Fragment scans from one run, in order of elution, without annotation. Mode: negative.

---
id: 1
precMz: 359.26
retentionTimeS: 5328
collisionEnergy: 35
mzs: [313.19,339.87,341.35,342.86,343.50]
intensities: [13,24,999,37,14]

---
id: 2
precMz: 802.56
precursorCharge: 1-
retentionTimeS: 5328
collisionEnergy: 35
mzs: [279.42,473.36,493.57,507.39,551.27,575.17,612.48,641.55,664.16,695.63,721.71,729.06,734.78,742.19,743.06,743.79,747.58,749.29,757.19,757.83,765.10,767.63,777.46,780.96,785.18,787.00,794.31,802.78]
intensities: [113,41,25,47,55,58,140,37,44,86,47,108,90,902,859,999,65,25,374,115,146,90,100,25,115,62,183,75]

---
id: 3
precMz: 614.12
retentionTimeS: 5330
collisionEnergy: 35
mzs: [282.63,283.54,287.06,301.20,381.12,384.40,399.36,505.38,517.19,541.29,545.98,553.57,560.26,567.29,568.12,570.57,575.58,577.10,581.53,594.27,595.35,596.41,597.30,604.84]
intensities: [76,115,78,135,79,228,144,187,62,326,56,54,145,775,392,93,37,88,31,156,616,999,112,438]

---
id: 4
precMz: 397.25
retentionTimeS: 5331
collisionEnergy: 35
mzs: [172.88,195.02,199.17,234.99,251.14,263.36,264.32,267.33,295.26,311.07,311.96,319.41,323.37,325.18,335.67,339.06,339.84,343.38,351.41,352.12,353.05,354.17,355.40,359.05,379.01,379.98]
intensities: [18,48,45,54,840,24,26,61,102,120,86,48,22,250,340,100,177,999,42,47,495,140,182,50,922,542]

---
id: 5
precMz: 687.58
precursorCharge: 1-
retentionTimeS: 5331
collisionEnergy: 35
mzs: [257.39,328.22,339.41,342.10,415.81,422.99,433.49,434.57,491.03,527.99,559.27,560.82,579.20,601.36,621.16,621.78,622.97,625.13,627.22,641.66,643.16,651.46,655.22,656.43,669.84,670.58,672.44,687.68]
intensities: [42,27,12,12,22,19,15,14,27,15,30,28,30,60,63,18,83,15,33,999,97,25,25,24,84,21,83,128]

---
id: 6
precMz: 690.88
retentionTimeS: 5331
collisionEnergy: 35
mzs: [325.29,342.83,355.29,395.02,403.14,410.53,418.96,421.65,429.21,455.08,457.35,489.36,582.16,583.29,604.26,610.41,627.99,630.64,644.61,645.32,654.26,655.97,671.07,672.44,673.30,674.72,676.69,682.63,691.07]
intensities: [90,166,47,143,132,277,224,91,129,274,87,27,275,30,198,55,75,64,934,114,142,125,214,999,839,852,388,46,325]

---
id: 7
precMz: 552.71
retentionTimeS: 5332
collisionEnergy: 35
mzs: [168.81,178.16,202.04,203.88,219.92,221.88,260.14,289.34,338.06,356.31,362.12,395.24,411.64,428.24,450.73,454.44,455.30,456.35,457.35,462.24,463.43,464.44,494.72,506.21,507.22,508.71,509.53,514.20,516.12,521.00,532.67,534.49,535.33,542.61,545.24,552.80]
intensities: [78,113,29,331,98,999,100,210,47,56,38,131,63,87,88,322,147,496,226,59,101,48,166,443,194,734,117,279,300,145,79,907,583,183,94,74]

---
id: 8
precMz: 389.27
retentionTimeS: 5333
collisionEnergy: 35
mzs: [213.19,343.25,371.32,372.43,373.38]
intensities: [12,30,999,124,117]

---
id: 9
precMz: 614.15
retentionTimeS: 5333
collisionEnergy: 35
mzs: [279.36,331.71,379.07,389.45,444.13,521.07,524.47,525.46,540.68,541.43,542.56,546.53,552.71,553.40,559.66,567.32,567.97,568.59,569.52,570.28,578.32,579.34,584.78,594.74,595.90,596.53,598.53,606.01,614.16]
intensities: [71,229,310,250,79,394,498,133,530,401,207,388,358,407,121,851,707,979,613,407,451,86,180,324,236,320,167,999,134]

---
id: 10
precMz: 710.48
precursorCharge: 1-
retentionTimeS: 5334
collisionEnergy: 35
mzs: [279.27,280.25,308.96,387.29,405.46,412.67,430.33,447.38,448.42,522.69,536.37,597.73,636.87,638.53,639.79,649.77,650.90,652.12,656.52,661.29,663.57,664.36,667.75,674.68,683.82,688.78,690.40,692.04,693.23,694.82,702.65,710.84]
intensities: [999,281,14,89,41,35,22,161,74,35,15,21,31,17,28,20,24,54,11,18,83,11,34,26,28,11,17,224,34,16,25,19]

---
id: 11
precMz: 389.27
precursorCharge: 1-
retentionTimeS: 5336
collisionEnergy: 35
mzs: [173.00,213.19,286.63,343.31,345.23,346.00,353.04,371.32,372.38,373.37,374.29]
intensities: [12,13,11,66,12,11,14,999,188,120,27]

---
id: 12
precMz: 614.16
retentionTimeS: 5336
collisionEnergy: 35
mzs: [222.10,297.24,364.94,377.23,387.20,413.18,428.01,449.73,461.66,472.85,489.63,495.28,500.66,529.50,541.35,545.34,546.10,556.41,559.09,567.87,568.84,569.60,581.19,594.77,595.40,596.16]
intensities: [185,126,87,112,48,163,147,25,54,117,189,71,105,270,203,217,210,209,100,999,57,97,50,102,775,672]

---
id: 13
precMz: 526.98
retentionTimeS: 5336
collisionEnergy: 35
mzs: [183.00,273.24,322.33,323.89,324.54,342.91,398.64,413.56,443.03,443.63,447.47,453.67,457.96,463.06,468.13,469.83,471.17,472.51,474.55,480.56,481.40,482.59,487.72,489.76,491.33,498.07,499.54,508.20,508.85,509.49,510.59,511.60,523.95]
intensities: [22,45,35,24,43,34,26,34,999,23,25,54,18,828,47,31,56,25,35,47,10,19,21,94,163,28,104,46,101,692,28,31,24]

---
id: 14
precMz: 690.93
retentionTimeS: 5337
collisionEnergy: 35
mzs: [267.49,323.02,327.03,347.89,411.08,423.07,455.49,467.27,483.50,529.35,544.41,581.04,582.01,602.98,611.01,621.74,626.94,631.13,632.28,644.95,646.73,647.96,649.48,652.68,655.31,663.20,668.45,669.50,671.57,673.09,673.98,675.45,681.80,690.88]
intensities: [154,27,156,187,39,62,99,86,78,211,27,75,339,129,105,49,103,77,20,385,217,95,161,169,114,34,71,177,33,999,12,85,168,128]

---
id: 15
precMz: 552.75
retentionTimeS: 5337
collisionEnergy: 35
mzs: [165.11,203.99,220.08,221.94,245.91,302.06,325.35,381.95,398.06,411.41,419.48,454.17,456.38,457.30,460.61,465.10,477.89,479.23,490.59,496.19,498.62,506.00,506.68,507.31,508.23,511.61,514.44,515.26,516.51,517.17,530.76,534.67,535.54,537.64,543.99,553.03]
intensities: [34,20,62,332,17,93,57,40,48,44,35,42,999,28,18,39,16,118,34,48,100,115,31,103,219,59,115,71,145,133,11,696,114,40,78,205]

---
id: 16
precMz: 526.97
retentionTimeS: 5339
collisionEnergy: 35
mzs: [232.01,272.98,291.23,297.39,300.16,324.15,329.18,339.59,357.08,385.00,405.45,421.20,435.55,436.42,443.04,446.46,463.03,465.46,467.10,468.14,470.43,480.27,482.88,483.59,491.04,499.58,501.05,508.68,509.45,510.30,511.44,512.21,526.76]
intensities: [22,26,15,19,83,41,11,27,26,70,20,21,22,27,999,24,798,103,23,13,42,144,230,29,42,70,15,261,877,76,13,43,27]

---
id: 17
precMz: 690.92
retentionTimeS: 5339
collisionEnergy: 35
mzs: [342.32,374.05,407.90,436.24,439.66,440.67,445.41,506.48,507.55,519.38,544.98,550.30,555.20,581.02,587.94,611.66,617.38,626.84,630.54,640.46,644.20,645.05,647.86,652.52,655.00,658.55,663.22,672.08,673.04,673.94,681.62,691.03]
intensities: [54,97,355,218,193,47,86,124,112,160,48,47,43,44,221,286,228,90,178,65,236,534,115,249,65,288,224,334,999,166,324,593]

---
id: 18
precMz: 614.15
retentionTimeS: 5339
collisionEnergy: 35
mzs: [226.92,260.39,275.08,294.96,343.43,361.06,369.35,407.11,412.49,442.22,445.71,457.57,471.35,488.40,518.58,522.01,528.25,539.39,540.29,545.53,548.91,555.50,559.99,567.82,568.58,569.56,571.71,581.32,581.95,587.12,595.28,596.08,597.58,598.95,607.24,614.29]
intensities: [42,40,342,67,38,173,57,75,96,92,109,70,82,72,110,68,36,77,50,121,36,102,65,486,30,47,89,37,344,173,505,999,127,171,25,553]

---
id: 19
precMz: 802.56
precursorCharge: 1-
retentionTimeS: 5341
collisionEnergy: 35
mzs: [245.12,470.29,472.44,480.53,486.51,524.39,570.74,680.19,696.54,709.53,737.51,742.50,744.57,747.41,756.51,766.45,767.50,783.27,785.28,802.73]
intensities: [12,20,25,43,18,13,21,12,18,22,48,999,23,27,46,35,21,12,22,65]

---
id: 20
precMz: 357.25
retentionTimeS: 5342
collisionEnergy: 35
mzs: [170.97,173.26,184.96,187.06,199.03,201.23,213.01,215.24,229.18,243.24,245.03,247.05,255.23,257.22,259.28,269.37,271.20,277.38,285.36,289.26,297.50,299.13,301.31,313.26,314.01,315.41,321.35,323.27,329.21,339.33,341.39,342.20]
intensities: [17,11,45,40,22,69,11,24,52,38,23,13,11,35,31,14,76,16,55,10,21,76,15,45,20,23,18,46,10,999,167,20]

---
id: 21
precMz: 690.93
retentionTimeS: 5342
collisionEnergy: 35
mzs: [309.00,419.19,530.10,539.39,554.78,556.88,580.69,582.14,586.91,607.18,609.51,643.88,644.68,647.60,649.39,654.64,656.86,669.20,672.18,673.14,681.98,690.90]
intensities: [187,72,90,125,148,75,47,158,97,95,55,162,416,269,178,254,70,187,195,999,460,309]

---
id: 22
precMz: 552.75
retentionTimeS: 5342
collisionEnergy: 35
mzs: [162.73,202.02,203.80,219.90,220.69,221.75,223.04,231.07,271.15,358.09,407.61,419.28,425.13,440.06,447.13,456.41,457.31,462.07,480.48,484.03,484.93,495.46,505.84,506.73,507.60,508.49,509.68,510.77,514.52,515.40,516.47,534.73,535.85,537.69]
intensities: [36,105,48,109,205,848,113,37,42,128,165,44,51,100,46,878,75,44,124,146,118,172,156,269,123,116,90,36,254,161,805,999,48,300]

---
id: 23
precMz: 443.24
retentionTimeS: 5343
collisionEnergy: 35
mzs: [211.46,213.01,223.12,226.96,237.21,243.05,253.31,269.34,279.19,282.27,293.09,324.08,327.24,335.35,336.97,337.81,351.31,353.28,355.31,370.97,374.25,374.98,380.44,381.42,387.37,388.36,389.30,393.16,397.24,398.90,407.42,424.58,425.40,426.28,427.27,439.50]
intensities: [56,48,47,103,49,72,134,77,53,53,999,645,51,86,71,88,75,230,127,89,349,80,84,90,910,104,241,70,245,80,312,137,110,46,68,53]

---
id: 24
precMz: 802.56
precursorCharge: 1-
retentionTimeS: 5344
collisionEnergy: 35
mzs: [472.52,490.37,691.19,714.90,739.27,742.03,742.66,747.64,753.54,756.13,756.82,762.17,765.06,766.81,769.99,778.98,783.26,784.68,785.62,802.82]
intensities: [37,20,28,19,16,29,999,77,17,61,48,16,14,47,13,17,28,42,11,47]

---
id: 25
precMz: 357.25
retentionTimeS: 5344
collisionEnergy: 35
mzs: [170.92,172.93,185.12,187.09,198.84,201.22,215.30,227.23,229.33,241.19,243.23,255.41,257.27,259.27,263.17,269.31,271.33,273.15,283.23,285.27,287.66,297.33,299.17,311.16,313.34,315.35,321.35,322.14,323.23,338.31,339.28,340.29,341.40]
intensities: [38,28,16,37,19,30,16,12,44,21,44,16,74,16,12,34,33,22,21,33,16,58,51,46,29,35,56,11,110,27,999,15,133]

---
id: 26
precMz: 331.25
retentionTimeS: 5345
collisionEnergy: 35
mzs: [182.38,183.14,212.80,215.09,227.32,249.51,251.36,253.54,257.44,267.41,268.25,269.43,271.11,275.24,285.17,287.26,288.43,291.10,295.24,313.24,315.98]
intensities: [13,16,11,25,27,38,321,33,26,20,110,96,14,23,390,88,12,18,102,999,17]

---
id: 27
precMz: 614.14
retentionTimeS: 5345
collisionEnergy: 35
mzs: [238.95,283.89,387.30,398.61,469.42,477.42,521.55,524.41,537.29,538.48,540.81,545.82,546.53,563.58,567.68,568.64,573.11,574.16,578.58,595.51,596.61,604.73,605.36]
intensities: [351,354,156,166,207,136,433,606,74,116,348,814,240,331,187,201,219,413,574,383,999,150,332]

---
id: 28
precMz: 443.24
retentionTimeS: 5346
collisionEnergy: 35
mzs: [225.23,229.15,230.96,239.21,243.08,253.30,269.30,279.12,293.14,304.81,311.47,324.08,324.96,335.35,337.51,343.18,351.22,353.29,355.32,359.40,371.12,374.05,383.65,387.38,388.40,389.47,391.16,397.10,399.03,399.71,402.49,407.36,415.32,425.03,425.78,442.98]
intensities: [42,29,47,24,159,36,33,42,999,44,45,296,26,88,27,91,32,371,36,77,105,207,23,438,40,41,37,92,33,30,28,94,81,219,100,64]

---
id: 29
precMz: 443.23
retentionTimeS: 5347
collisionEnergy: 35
mzs: [163.04,225.53,227.11,231.09,243.12,255.39,259.06,277.36,293.08,294.17,295.43,299.44,302.37,304.96,324.00,335.09,337.14,343.27,353.24,355.51,357.65,370.71,374.04,374.97,387.34,387.94,389.35,393.14,397.43,398.10,398.93,399.66,407.51,424.72,425.40,443.17]
intensities: [33,50,31,59,221,34,44,23,999,68,22,30,41,39,208,32,53,28,281,88,35,75,179,76,460,40,109,27,118,32,46,48,106,109,220,45]

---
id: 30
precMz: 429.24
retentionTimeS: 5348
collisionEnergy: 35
mzs: [126.87,159.13,176.16,239.47,243.05,261.48,273.32,281.38,309.05,311.37,323.20,326.42,332.96,338.65,339.46,341.35,342.27,344.14,356.27,357.30,360.92,362.31,367.57,368.47,371.55,373.03,375.23,376.47,383.42,385.91,388.24,392.23,393.23,409.21,411.17,413.16]
intensities: [65,74,42,29,40,52,27,27,56,66,57,63,25,82,999,381,64,31,51,61,61,49,86,248,177,75,66,42,175,152,51,28,27,65,858,218]

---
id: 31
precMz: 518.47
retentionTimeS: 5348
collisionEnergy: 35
mzs: [177.91,200.64,237.08,243.03,262.90,265.07,277.84,279.11,379.06,391.03,430.41,432.86,446.37,447.35,449.55,455.49,456.28,458.11,461.45,462.53,464.51,472.12,472.76,475.29,476.26,482.07,483.38,500.37,501.49,503.43,504.04,518.52]
intensities: [22,62,30,18,13,98,13,39,19,31,33,19,91,32,25,44,31,11,18,25,159,74,20,339,96,107,77,148,999,620,18,69]

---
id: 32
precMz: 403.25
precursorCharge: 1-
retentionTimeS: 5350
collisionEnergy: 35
mzs: [141.01,148.82,151.13,153.09,173.09,219.22,233.84,255.29,267.33,274.90,289.12,291.21,301.04,307.47,309.26,311.15,321.19,325.15,333.24,335.10,339.31,339.93,341.44,357.21,358.00,359.24,359.98,365.06,367.27,369.20,371.63,382.87,384.32,385.14,386.25,387.46]
intensities: [16,63,57,121,34,43,17,24,30,63,20,11,27,16,88,42,26,43,72,38,917,12,23,417,24,48,33,27,26,15,18,53,47,999,43,348]

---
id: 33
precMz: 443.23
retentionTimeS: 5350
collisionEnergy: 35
mzs: [171.18,185.00,219.23,253.54,259.26,275.04,277.36,281.13,287.17,293.05,295.50,305.33,317.33,321.31,324.10,325.38,335.47,337.18,343.08,353.45,355.78,359.08,374.21,375.14,381.11,384.47,387.38,388.56,389.44,391.45,397.11,398.38,407.46,424.88,425.60,443.36]
intensities: [37,54,73,36,34,39,64,37,43,999,147,38,49,92,218,42,120,60,66,448,46,51,355,49,94,42,584,70,318,41,244,77,97,143,120,46]

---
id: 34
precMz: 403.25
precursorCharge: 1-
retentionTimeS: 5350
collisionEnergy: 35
mzs: [145.16,149.18,150.00,153.02,157.02,162.81,205.24,251.36,257.18,313.49,315.23,319.16,326.96,333.41,335.01,337.19,341.18,349.62,359.25,360.85,361.85,364.18,364.92,370.11,377.96,386.75,387.36,388.49,389.41]
intensities: [16,35,10,12,12,18,28,22,22,36,13,27,18,20,15,22,118,13,220,13,72,26,21,13,18,94,999,21,68]

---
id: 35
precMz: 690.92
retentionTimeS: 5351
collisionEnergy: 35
mzs: [229.25,295.00,306.47,320.08,336.71,339.62,342.87,422.57,445.17,473.92,552.34,603.43,616.46,624.95,626.75,629.12,631.09,636.05,644.11,645.25,647.23,654.70,658.88,666.33,672.89,674.43,675.17,682.15,690.91]
intensities: [552,376,226,234,183,126,154,82,101,68,178,87,173,78,260,89,140,485,254,388,322,400,106,166,999,493,166,530,672]

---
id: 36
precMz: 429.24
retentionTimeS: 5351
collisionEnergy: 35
mzs: [205.37,229.08,234.93,272.94,307.25,317.19,319.11,321.38,325.27,336.97,339.36,341.29,343.33,344.03,356.76,357.71,366.81,369.05,371.46,373.09,375.18,383.64,385.07,386.14,387.43,391.96,392.64,393.28,394.27,409.25,411.40,412.24,413.15,414.30,420.59,423.71]
intensities: [90,191,115,103,282,69,75,113,437,156,986,999,564,123,165,195,71,383,69,319,167,117,355,54,84,48,528,65,87,357,891,175,344,458,337,254]

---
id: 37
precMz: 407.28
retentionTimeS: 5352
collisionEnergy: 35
mzs: [310.99,325.42,329.28,343.41,389.35]
intensities: [15,11,27,99,999]

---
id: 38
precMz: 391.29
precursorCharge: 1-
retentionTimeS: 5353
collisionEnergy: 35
mzs: [189.12,213.46,236.86,299.37,322.99,327.42,331.61,333.08,337.27,345.29,347.01,354.69,355.30,361.56,363.32,371.17,372.29,373.29,374.36,375.24,376.04,391.40]
intensities: [13,12,18,56,27,125,38,29,51,999,23,12,43,34,16,23,15,625,28,24,21,32]

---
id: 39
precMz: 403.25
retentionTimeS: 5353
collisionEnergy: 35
mzs: [123.00,146.97,148.97,150.89,152.84,158.91,225.36,227.22,247.00,257.33,263.28,266.84,279.28,281.30,289.61,291.16,299.58,315.32,331.63,339.28,341.24,345.26,353.26,357.12,359.16,360.02,366.34,366.96,367.59,374.71,376.19,381.07,385.27,386.08,387.35,396.92]
intensities: [47,21,30,93,13,14,25,32,27,28,36,14,12,12,26,95,55,60,22,889,22,14,15,394,172,77,23,16,19,41,12,13,999,250,273,35]

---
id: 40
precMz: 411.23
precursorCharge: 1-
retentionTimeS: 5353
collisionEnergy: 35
mzs: [143.92,157.21,158.89,225.45,263.09,265.26,281.15,285.12,289.39,294.94,297.26,304.97,315.22,317.01,323.35,339.32,340.50,343.15,349.36,350.22,351.21,357.20,363.19,364.91,365.70,367.12,369.28,373.40,375.21,379.24,390.71,392.65,393.52,395.07,395.98,411.24]
intensities: [54,90,41,82,91,89,290,41,94,33,31,43,96,94,89,999,46,81,188,68,172,264,33,92,35,398,54,82,146,49,424,123,734,329,54,32]

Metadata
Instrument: LTQ-FT (Thermo Fisher Scientific)
Sample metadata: blank injection
Dataset: LC-MS analysis of parsley
